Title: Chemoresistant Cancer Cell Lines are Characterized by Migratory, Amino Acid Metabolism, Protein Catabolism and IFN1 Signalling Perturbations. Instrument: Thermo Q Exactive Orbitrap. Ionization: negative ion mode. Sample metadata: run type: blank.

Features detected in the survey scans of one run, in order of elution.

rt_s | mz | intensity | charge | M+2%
1205 | 134.8538 | 1.0e5 | - | -
1206 | 404.8251 | 1.2e5 | - | -
1207 | 174.9125 | 2.0e5 | - | -
1208 | 276.7132 | 1.4e5 | - | -
1208 | 254.8616 | 1.1e5 | - | -
1208 | 342.8248 | 2.0e5 | - | -
1208 | 283.2640 | 9.2e4 | - | -
1209 | 218.7929 | 4.9e5 | - | -
1209 | 515.3308 | 1.4e5 | - | -
1210 | 398.7916 | 1.2e5 | - | -
1211 | 96.9599 | 1.7e5 | - | -
1211 | 205.8164 | 1.4e5 | - | -
1212 | 304.8693 | 1.3e5 | - | -
1213 | 260.8795 | 2.4e5 | - | -
1213 | 176.9107 | 1.1e5 | - | -
1214 | 312.6970 | 2.0e5 | - | -
1214 | 532.4514 | 1.1e5 | - | -
1215 | 205.8642 | 1.4e5 | - | -
1215 | 203.8660 | 1.1e5 | - | -
1216 | 328.6644 | 4.5e5 | - | -
1217 | 318.8213 | 1.2e5 | - | -
1217 | 448.7890 | 9.8e4 | - | -
1217 | 464.7625 | 9.0e4 | - | -
1218 | 326.8511 | 1.8e5 | - | -
1220 | 334.6572 | 8.2e5 | - | -
1220 | 530.4536 | 1.3e5 | - | -
1220 | 338.6520 | 1.1e5 | - | -
1220 | 432.5552 | 1.1e5 | - | -
1220 | 204.9130 | 5.0e5 | - | -
1220 | 336.6547 | 3.0e5 | - | -
1223 | 528.4561 | 1.4e5 | - | -
1223 | 119.9431 | 1.1e5 | - | -
1224 | 244.9054 | 2.4e5 | - | -
1224 | 140.9170 | 9.6e4 | - | -
1225 | 236.8751 | 1.2e5 | - | -
1225 | 487.3050 | 9.7e4 | - | -
1226 | 314.6944 | 2.2e5 | - | -
1226 | 196.8318 | 1.7e5 | - | -
1226 | 310.8772 | 1.5e5 | - | -
1226 | 238.8883 | 1.4e5 | - | -
1226 | 205.8163 | 1.1e5 | - | -
1227 | 139.9506 | 2.0e5 | - | -
1227 | 115.0035 | 1.3e5 | - | -
1228 | 430.5578 | 1.1e5 | - | -
1230 | 194.8766 | 1.9e5 | - | -
1230 | 194.8338 | 1.5e5 | - | -
1231 | 159.8866 | 2.6e5 | - | -
1231 | 302.8476 | 1.4e5 | - | -
1231 | 205.8117 | 1.3e5 | - | -
1232 | 304.8448 | 9.0e4 | - | -
1234 | 192.8788 | 2.8e5 | - | -
1235 | 203.8142 | 1.0e5 | - | -
1237 | 137.9537 | 3.3e5 | - | -
1237 | 154.9303 | 1.3e5 | - | -
1237 | 310.6983 | 9.7e4 | - | -
1238 | 205.7992 | 1.1e5 | - | -
1238 | 203.8021 | 9.3e4 | - | -
1238 | 240.8894 | 9.1e4 | - | -
1239 | 161.8844 | 1.9e5 | - | -
1239 | 228.9317 | 1.6e5 | - | -
1240 | 165.0191 | 1.0e5 | - | -
1242 | 206.9497 | 1.1e5 | - | -
1245 | 188.9390 | 2.3e5 | - | -
1245 | 162.9599 | 2.1e5 | - | -
1245 | 198.9198 | 1.2e5 | - | -
1246 | 89.0242 | 3.9e5 | - | -
1247 | 222.9147 | 1.7e5 | - | -
1249 | 220.9019 | 2.5e5 | - | -
1249 | 166.9572 | 1.9e5 | - | -
1249 | 286.8736 | 1.2e5 | - | -
1250 | 156.9429 | 2.9e5 | - | -
1250 | 184.9677 | 2.8e5 | - | -
1250 | 205.8118 | 1.1e5 | - | -
1251 | 224.8976 | 1.1e5 | - | -
1252 | 89.0242 | 4.1e5 | - | -
1252 | 122.9674 | 1.9e5 | - | -
1254 | 141.9494 | 1.5e5 | - | -
1257 | 90.9712 | 4.1e5 | - | -
1258 | 222.8987 | 1.5e5 | - | -
1260 | 172.9577 | 2.1e5 | - | -
1262 | 96.9599 | 1.7e5 | - | -
1265 | 205.8118 | 9.7e4 | - | -
1270 | 96.9354 | 6.8e5 | - | -
1276 | 89.0243 | 4.0e5 | - | -
1280 | 90.9712 | 3.8e5 | - | -
1282 | 683.2665 | 7.0e5 | - | -
1282 | 96.9271 | 1.5e5 | - | -
1283 | 205.8117 | 9.1e4 | - | -
1286 | 96.9600 | 9.5e4 | - | -
1287 | 684.2694 | 2.2e5 | - | -
1288 | 89.0243 | 4.1e5 | 1 | -
1291 | 90.9712 | 3.9e5 | - | -
1296 | 143.9153 | 1.0e5 | - | -
1302 | 89.0243 | 4.2e5 | - | -
1303 | 216.8856 | 1.4e5 | - | -
1308 | 95.9800 | 1.0e5 | - | -
1309 | 258.8911 | 9.1e4 | - | -
1310 | 94.9928 | 1.2e5 | - | -
1314 | 89.0242 | 4.5e5 | 1 | -
1317 | 224.9156 | 1.6e5 | - | -
